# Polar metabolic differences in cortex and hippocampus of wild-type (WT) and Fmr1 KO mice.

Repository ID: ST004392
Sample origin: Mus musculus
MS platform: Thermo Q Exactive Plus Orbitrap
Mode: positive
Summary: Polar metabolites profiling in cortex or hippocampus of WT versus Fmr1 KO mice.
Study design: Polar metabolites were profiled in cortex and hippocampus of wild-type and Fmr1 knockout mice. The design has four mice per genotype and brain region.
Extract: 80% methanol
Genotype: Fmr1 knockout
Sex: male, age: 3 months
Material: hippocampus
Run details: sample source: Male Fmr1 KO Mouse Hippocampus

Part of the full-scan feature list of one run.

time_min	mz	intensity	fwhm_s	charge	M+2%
4.54	218.130	2.3e5	26	-	-
4.54	220.103	2.3e5	22	-	-
4.54	355.172	1.7e5	13	-	-
4.54	242.113	1.7e5	19	-	-
4.54	129.055	1.5e5	14	-	-
4.54	136.046	1.2e5	16	-	-
4.54	270.315	1.0e5	13	-	-
4.54	137.068	1.0e5	10	-	-
4.54	188.129	4.8e4	9	-	-
4.56	114.091	5.2e5	39	-	-
4.56	142.086	1.9e5	56	-	-
4.56	659.238	1.1e5	30	-	-
4.56	157.097	8.9e4	23	-	-
4.56	95.086	8.4e4	30	-	-
4.58	114.055	2.7e5	9	-	-
4.58	146.117	2.5e5	30	-	-
4.58	114.078	2.4e5	9	-	-
4.58	96.045	1.5e5	44	-	-
4.58	152.057	1.5e5	20	-	-
4.58	185.165	1.1e5	10	-	-
4.61	300.277	9.9e5	78	-	-
4.61	333.176	5.1e5	13	-	-
4.61	174.112	2.0e5	34	-	-
4.61	203.091	1.4e5	33	-	-
4.61	114.074	1.4e5	6	-	-
4.61	148.043	1.3e5	24	-	-
4.61	148.060	1.2e5	41	-	-
4.61	114.105	1.1e5	24	-	-
4.61	116.073	1.1e5	19	-	-
4.61	114.026	1.1e5	17	-	-
4.61	116.034	1.0e5	26	-	-
4.61	293.116	1.0e5	17	-	-
4.61	222.149	8.5e4	19	-	-
4.61	247.117	6.3e4	9	-	-
4.63	115.087	7.6e5	13	-	-
4.63	176.092	2.7e5	20	-	-
4.63	114.053	2.7e5	7	-	-
4.63	114.073	2.0e5	17	-	-
4.63	114.079	2.0e5	11	-	-
4.63	311.127	1.7e5	27	-	-
4.63	269.222	1.5e5	19	-	-
4.63	316.150	1.4e5	10	-	-
4.63	178.035	9.7e4	23	-	-
4.63	173.092	8.8e4	11	-	-
4.66	96.081	3.3e5	60	-	-
4.66	206.081	2.3e5	42	-	-
4.66	100.040	1.6e5	20	-	-
4.66	316.284	1.2e5	27	-	-
4.66	210.134	1.0e5	10	-	-
4.66	284.961	8.8e4	13	-	-
4.68	90.055	1.0e6	17	-	-
4.68	220.127	3.8e5	32	-	-
4.68	85.029	3.1e5	29	-	-
4.68	325.153	2.8e5	23	-	-
4.68	366.151	2.5e5	13	-	-
4.68	253.227	2.2e5	30	-	-
4.68	159.065	2.2e5	26	-	-
4.68	86.072	2.0e5	16	-	-
4.68	151.096	1.5e5	37	-	-
4.68	72.045	1.5e5	41	-	-
4.68	339.141	1.3e5	16	-	-
4.68	598.347	1.1e5	19	-	-
4.70	178.053	5.5e5	26	-	-
4.70	181.064	3.1e5	24	-	-
4.70	255.206	2.5e5	17	-	-
4.70	120.076	2.5e5	14	-	-
4.70	185.100	1.7e5	30	-	-
4.70	451.203	1.6e5	17	-	-
4.70	237.196	1.4e5	21	-	-
4.70	111.044	1.3e5	47	-	-
4.70	136.049	1.3e5	26	-	-
4.70	143.081	1.0e5	30	-	-
4.70	188.092	8.9e4	29	-	-
4.73	215.139	5.5e5	36	1	-
4.73	119.086	5.2e5	34	-	-
4.73	200.184	1.9e5	50	-	-
4.73	237.087	1.9e5	17	-	-
4.73	333.147	1.5e5	13	-	-
4.73	125.060	9.0e4	9	-	-
4.73	156.065	5.7e4	13	-	-
4.75	215.154	1.0e6	6	-	-
4.75	114.062	7.3e5	16	-	-
4.75	226.082	4.4e5	19	-	-
4.75	530.529	4.0e5	7	-	-
4.75	114.072	3.7e5	17	-	-
4.75	73.077	2.7e5	13	-	-
4.75	785.066	1.6e5	37	-	-
4.75	182.056	1.5e5	19	-	-
4.75	144.138	1.5e5	27	-	-
4.75	251.069	1.4e5	33	-	-
4.75	192.102	1.4e5	40	-	-
4.75	732.608	1.3e5	34	-	-
4.75	218.154	1.2e5	9	-	-
4.75	140.126	1.2e5	21	-	-
4.75	225.196	1.1e5	31	-	-
4.75	154.086	9.0e4	17	-	-
4.75	86.006	8.8e4	20	-	-
4.78	144.065	7.6e5	44	1	-
4.78	120.076	5.0e5	9	-	-
4.78	166.078	3.9e5	13	-	-
4.78	140.070	2.4e5	19	-	-
4.78	119.073	1.5e5	7	-	-
4.78	242.152	1.4e5	27	-	-
4.78	121.065	1.3e5	14	-	-
4.78	200.128	1.2e5	20	-	-
4.78	318.191	1.1e5	29	-	-
4.78	785.400	1.1e5	6	-	-
4.78	277.184	1.1e5	33	-	-
4.78	92.058	9.2e4	17	-	-
4.78	299.118	7.9e4	9	-	-
4.78	118.069	6.8e4	14	-	-
4.78	391.181	6.2e4	10	-	-
4.80	181.053	3.9e5	23	-	-
4.80	117.102	1.9e5	17	-	-
4.80	328.150	1.6e5	41	-	-
4.80	282.073	1.5e5	37	-	-
4.80	920.995	1.4e5	10	-	-
4.80	734.568	1.3e5	56	-	-
4.80	284.160	1.2e5	46	-	-
4.80	171.138	1.1e5	38	-	-
4.80	89.060	9.0e4	19	-	-
4.80	599.502	8.3e4	9	-	-
4.80	151.039	7.3e4	16	-	-
4.80	142.123	6.1e4	13	-	-
4.82	120.077	6.3e5	14	-	-
4.82	159.113	3.4e5	51	-	-
4.82	231.170	3.3e5	30	-	-
4.82	279.079	2.5e5	17	-	-
4.82	138.102	2.1e5	13	-	-
4.82	148.076	1.5e5	24	-	-
4.82	120.088	1.4e5	17	-	-
4.82	150.027	1.4e5	40	-	-
4.82	238.107	1.4e5	36	-	-
4.82	98.060	1.4e5	19	-	-
4.82	472.173	1.3e5	16	-	-
4.82	166.098	1.2e5	14	-	-
4.82	96.008	1.1e5	23	-	-
4.82	134.081	8.6e4	29	-	-
4.82	166.017	8.2e4	13	-	-
4.85	346.160	2.2e5	36	-	-
4.85	168.032	2.0e5	19	-	-
4.85	497.132	2.0e5	14	-	-
4.85	119.073	2.0e5	10	-	-
4.85	105.070	1.3e5	23	-	-
4.85	444.179	1.0e5	21	-	-
4.85	373.321	6.7e4	11	-	-
4.85	791.560	6.4e4	7	-	-
4.87	276.126	1.1e6	19	1	-
4.87	530.529	8.7e5	10	1	-
4.87	107.049	7.9e5	14	-	-
4.87	279.093	7.1e5	9	-	-
4.87	104.107	6.0e5	6	-	-
4.87	264.268	4.4e5	7	-	-
4.87	183.185	4.4e5	19	-	-
4.87	126.022	4.2e5	16	-	-
4.87	250.051	3.9e5	10	-	-
4.87	121.078	3.6e5	13	-	-
4.87	182.048	3.2e5	27	-	-
4.87	143.118	3.0e5	9	-	-
4.87	93.070	2.9e5	20	-	-
4.87	172.112	2.8e5	31	-	-
4.87	316.102	2.7e5	41	-	-
4.87	204.087	2.4e5	30	-	-
4.87	360.212	1.3e5	34	-	-
4.87	390.079	1.3e5	14	-	-
4.87	79.055	1.3e5	13	-	-
4.87	413.123	1.2e5	34	-	-
4.87	200.092	1.2e5	43	-	-
4.87	241.227	1.1e5	21	-	-
4.87	205.086	1.1e5	41	-	-
4.87	448.174	1.1e5	20	-	-
4.87	762.526	1.0e5	34	-	-
4.87	904.588	9.8e4	7	-	-
4.87	136.076	9.4e4	14	-	-
4.87	246.133	7.7e4	30	-	-
4.87	277.199	7.2e4	14	-	-
4.90	91.055	9.7e5	27	-	-
4.90	104.071	8.6e5	20	-	-
4.90	132.102	8.6e5	6	-	-
4.90	276.180	6.8e5	76	-	-
4.90	227.139	3.1e5	61	-	-
4.90	374.105	3.0e5	19	-	-
4.90	168.090	3.0e5	13	-	-
4.90	167.083	2.9e5	19	-	-
4.90	80.050	1.6e5	58	-	-
4.90	144.081	1.5e5	20	-	-
4.90	243.160	1.5e5	32	-	-
4.90	190.014	1.5e5	20	-	-
4.90	77.039	1.2e5	21	-	-
4.90	193.133	1.1e5	40	-	-
4.90	232.190	7.4e4	10	-	-
4.92	86.097	8.9e5	7	-	-
4.92	245.077	5.8e5	17	-	-
4.92	298.114	5.7e5	26	-	-
4.92	234.077	5.0e5	21	-	-
4.92	190.086	3.9e5	16	-	-
4.92	334.113	3.1e5	30	-	-
4.92	352.123	2.8e5	26	-	-
4.92	165.076	2.6e5	14	-	-
4.92	308.091	2.5e5	23	-	-
4.92	784.399	2.2e5	24	-	-
4.92	102.047	2.2e5	17	-	-
4.92	166.096	2.1e5	17	-	-
4.92	186.076	1.9e5	50	-	-
4.92	428.204	1.8e5	26	-	-
4.92	267.058	1.5e5	16	-	-
4.92	341.156	1.0e5	14	-	-
4.92	458.308	8.5e4	19	-	-
4.92	414.234	5.6e4	7	-	-
4.94	301.139	6.2e5	20	1	-
4.94	132.066	5.9e5	36	-	-
4.94	137.038	3.6e5	30	-	-
4.94	163.042	1.9e5	19	-	-
4.94	517.202	1.4e5	19	-	-
4.94	790.557	1.2e5	59	-	-
4.94	239.212	1.1e5	24	-	-
4.94	156.042	1.0e5	16	-	-
4.94	142.063	9.9e4	30	-	-
4.94	462.190	8.6e4	14	-	-
4.94	286.958	6.9e4	14	-	-
4.97	203.103	2.5e5	26	-	-
4.97	175.108	2.4e5	27	-	-
4.97	383.130	2.2e5	24	-	-
4.97	147.065	1.8e5	46	-	-
4.97	310.139	1.1e5	32	-	-
4.97	115.050	9.9e4	26	-	-
4.97	383.217	8.7e4	16	-	-
4.97	131.162	5.8e4	10	-	-
4.99	86.060	9.4e5	34	-	-
4.99	104.107	7.8e5	6	-	-
4.99	243.185	4.8e5	6	-	-
4.99	246.145	2.8e5	30	-	-
4.99	200.201	2.6e5	6	-	-
4.99	174.076	2.4e5	31	-	-
4.99	784.733	2.2e5	46	-	-
4.99	137.107	1.7e5	6	-	-
4.99	250.104	1.1e5	11	-	-
4.99	151.087	9.5e4	17	-	-
5.01	119.035	5.0e5	7	-	-
5.01	283.128	2.9e5	19	-	-
5.01	401.250	2.4e5	40	-	-
5.01	305.186	1.8e5	24	-	-
5.01	294.154	1.4e5	19	-	-
5.01	329.182	1.3e5	30	-	-
5.01	258.242	1.0e5	23	-	-
5.01	208.064	9.0e4	9	-	-
5.01	254.124	8.9e4	10	-	-
5.01	391.182	7.5e4	9	-	-
5.04	98.984	9.4e5	34	-	-
5.04	72.081	6.0e5	52	-	-
5.04	300.779	3.6e5	80	-	-
5.04	140.071	2.9e5	26	-	-
5.04	84.045	2.8e5	14	-	-
5.04	272.160	2.1e5	17	-	-
5.04	362.085	2.0e5	41	-	-
5.04	332.145	1.1e5	20	-	-
5.04	81.034	1.1e5	13	-	-
5.04	157.134	8.9e4	10	-	-
5.06	104.071	1.1e6	24	-	-
5.06	85.029	9.2e5	7	-	-
5.06	148.090	2.9e5	23	-	-
5.06	129.102	2.8e5	20	-	-
5.06	139.061	2.5e5	17	-	-
5.06	117.139	2.3e5	11	-	-
5.06	112.076	2.1e5	31	-	-
5.06	202.014	1.4e5	14	-	-
5.06	601.333	1.3e5	87	-	-
5.06	112.112	1.2e5	31	-	-
5.06	397.146	1.1e5	16	-	-
5.06	172.170	9.7e4	13	-	-
5.06	89.060	9.5e4	11	-	-
5.06	404.142	9.3e4	13	-	-
5.06	231.097	9.0e4	14	-	-
5.06	131.118	7.4e4	13	-	-
5.09	114.055	9.9e5	24	-	-
5.09	182.028	2.5e5	21	-	-
5.09	114.128	1.3e5	23	-	-
5.09	156.077	9.8e4	23	-	-
5.09	256.263	8.1e4	13	-	-
5.11	139.098	8.8e5	17	-	-
5.11	103.095	2.9e5	18	-	-
5.11	164.038	1.8e5	23	-	-
5.11	120.019	1.5e5	16	-	-
5.11	168.065	1.4e5	31	-	-
5.11	122.071	1.1e5	7	-	-
5.11	152.038	9.9e4	20	-	-
5.11	133.101	6.9e4	10	-	-
5.13	228.098	1.0e6	21	-	-
5.13	137.034	3.2e5	14	-	-
5.13	208.098	2.2e5	13	-	-
5.13	178.086	1.5e5	11	-	-
5.13	122.035	1.4e5	13	-	-
5.13	127.123	1.2e5	21	-	-
5.13	158.078	1.1e5	11	-	-
5.13	193.088	8.1e4	9	-	-
5.13	112.087	7.8e4	9	-	-
5.16	284.135	9.7e5	20	-	-
5.16	137.039	9.2e5	21	-	-
5.16	137.054	5.4e5	14	-	-
5.16	150.101	3.7e5	26	-	-
5.16	148.103	3.3e5	20	-	-
5.16	136.994	2.9e5	13	-	-
5.16	186.222	1.6e5	31	-	-
5.16	146.165	9.4e4	17	-	-
5.18	283.140	6.6e5	41	-	-
5.18	279.093	4.2e5	6	-	-
5.18	364.136	3.8e5	16	-	-
5.18	120.102	2.8e5	10	-	-
5.18	94.066	1.6e5	36	-	-
5.18	285.217	1.3e5	23	-	-
5.18	113.048	1.3e5	17	-	-
5.18	466.098	1.1e5	17	-	-
5.20	119.035	9.6e5	17	-	-
5.20	110.035	8.7e5	16	-	-
5.20	330.059	8.6e5	33	1	-
5.20	185.111	8.5e5	10	-	-
5.20	119.086	5.1e5	11	-	-
5.20	530.529	3.8e5	4	-	-
5.20	94.040	3.6e5	14	-	-
5.20	160.031	3.3e5	7	-	-
5.20	455.188	2.4e5	13	-	-
5.20	262.110	1.6e5	24	-	-
5.20	101.060	1.3e5	44	-	-
5.20	183.088	1.3e5	20	-	-
5.20	189.123	9.6e4	6	-	-
5.23	295.066	8.6e5	16	-	-
5.23	273.084	7.7e5	18	-	-
5.23	175.002	6.7e5	23	-	-
5.23	192.065	1.3e5	21	-	-
5.23	232.064	1.1e5	21	-	-
5.23	255.145	9.6e4	31	-	-
5.25	196.181	6.1e5	21	-	-
5.25	137.035	3.5e5	21	-	-
5.25	137.030	3.3e5	18	-	-
5.25	149.094	2.4e5	21	-	-
5.25	240.109	2.2e5	30	-	-
5.25	120.066	2.1e5	34	-	-
5.25	181.010	1.6e5	13	-	-
5.25	188.092	1.6e5	16	-	-
5.25	285.138	1.5e5	13	-	-
5.25	388.341	1.5e5	50	-	-
5.25	125.071	1.2e5	10	-	-
5.25	83.050	9.4e4	34	-	-
5.27	137.063	3.7e5	8	-	-
5.27	253.085	3.3e5	35	-	-
5.27	137.056	3.2e5	18	-	-
5.27	256.097	2.1e5	17	-	-
5.27	137.025	1.9e5	21	-	-
5.30	152.071	3.8e5	34	-	-
5.30	169.097	2.7e5	23	-	-
5.30	141.139	2.7e5	54	-	-
5.30	258.108	2.6e5	21	-	-
5.30	209.092	2.2e5	21	-	-
5.30	233.113	1.6e5	20	-	-
5.30	241.161	1.6e5	7	-	-
5.30	149.103	1.5e5	20	-	-
5.30	255.206	1.5e5	25	-	-
5.30	74.024	1.1e5	24	-	-
5.30	131.118	1.0e5	8	-	-
5.32	126.066	5.7e5	24	-	-
5.32	359.103	1.1e5	17	-	-
5.32	134.107	1.1e5	8	-	-
5.34	225.131	1.5e5	16	-	-
5.34	347.217	1.2e5	17	-	-
5.37	243.170	9.1e5	28	-	-
5.37	204.028	3.7e5	20	-	-
5.37	204.099	2.3e5	10	-	-
5.37	200.183	1.5e5	10	-	-
5.39	204.092	1.1e6	10	-	-
5.39	204.156	5.7e5	10	-	-
5.39	204.144	4.1e5	16	-	-
5.39	688.155	3.2e5	14	1	-
5.42	145.105	8.3e5	25	-	-
5.42	427.108	4.6e5	11	-	-
5.44	204.152	8.4e5	17	-	-
5.44	241.079	1.7e5	30	-	-
5.46	150.058	3.5e5	7	-	-
5.46	269.124	2.5e5	44	-	-
5.49	416.177	2.5e5	17	-	-
5.49	269.211	1.2e5	14	-	-
5.51	204.030	4.4e5	25	-	-
5.51	121.072	1.7e5	11	-	-
5.53	407.238	4.6e5	10	-	-
5.56	118.082	6.9e5	11	-	-
5.56	91.030	9.6e4	14	-	-
5.58	76.076	7.3e5	21	-	-
5.58	186.113	2.8e5	21	-	-
5.58	106.087	2.7e5	11	-	-
5.58	416.373	2.2e5	111	-	-
5.60	204.094	9.5e5	14	-	-
5.60	104.107	8.5e5	7	-	-
5.60	185.110	7.7e5	13	-	-
5.60	156.042	3.6e5	30	-	-
5.60	227.114	2.8e5	11	-	-
5.60	328.136	2.6e5	34	-	-
5.60	358.252	2.2e5	21	-	-
5.60	112.095	1.9e5	8	-	-
5.60	215.139	1.9e5	25	-	-
5.60	162.080	1.5e5	17	-	-
5.60	162.112	1.5e5	23	-	-
